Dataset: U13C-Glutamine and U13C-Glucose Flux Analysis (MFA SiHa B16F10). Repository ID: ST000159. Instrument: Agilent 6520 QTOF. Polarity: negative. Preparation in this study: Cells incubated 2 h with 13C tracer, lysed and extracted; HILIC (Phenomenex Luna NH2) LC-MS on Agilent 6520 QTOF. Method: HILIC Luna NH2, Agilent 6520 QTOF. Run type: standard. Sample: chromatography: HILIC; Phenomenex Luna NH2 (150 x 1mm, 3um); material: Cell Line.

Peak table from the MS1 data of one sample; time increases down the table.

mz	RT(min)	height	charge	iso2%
274.056	33.81	1.7e3	-	-
235.183	33.83	1.5e3	-	-
390.965	33.83	1.2e3	-	-
349.081	33.83	1.1e3	-	-
402.179	33.84	9.9e2	-	-
261.059	33.86	1.9e3	-	-
393.293	33.86	1.1e3	-	-
361.189	33.88	1.4e3	-	-
286.104	33.89	1.8e3	-	-
353.136	33.89	1.2e3	-	-
361.185	33.89	1.2e3	-	-
220.065	33.91	1.5e3	-	-
234.083	33.91	1.3e3	-	-
212.080	33.91	1.2e3	-	-
276.102	33.93	1.5e3	-	-
264.005	33.93	1.0e3	-	-
432.261	33.93	1.0e3	-	-
442.139	33.94	9.7e2	-	-
339.036	33.96	1.4e3	-	-
248.043	33.96	1.1e3	-	-
288.911	33.98	1.9e3	-	-
233.050	33.98	1.7e3	-	-
353.141	33.98	1.4e3	-	-
390.967	33.98	9.6e2	-	-
195.039	33.99	1.3e3	-	-
288.069	33.99	1.3e3	-	-
235.180	33.99	9.8e2	-	-
116.962	34.06	1.1e3	-	-
261.126	34.09	1.1e3	-	-
157.124	34.11	1.5e3	-	-
264.009	34.11	1.3e3	-	-
351.100	34.11	1.2e3	-	-
345.091	34.21	1.9e3	-	-
156.945	34.21	1.5e3	-	-
402.172	34.21	9.8e2	-	-
212.077	34.23	1.2e3	-	-
353.140	34.24	1.5e3	-	-
274.882	34.24	1.4e3	-	-
349.077	34.26	1.1e3	-	-
156.948	34.28	2.3e3	-	-
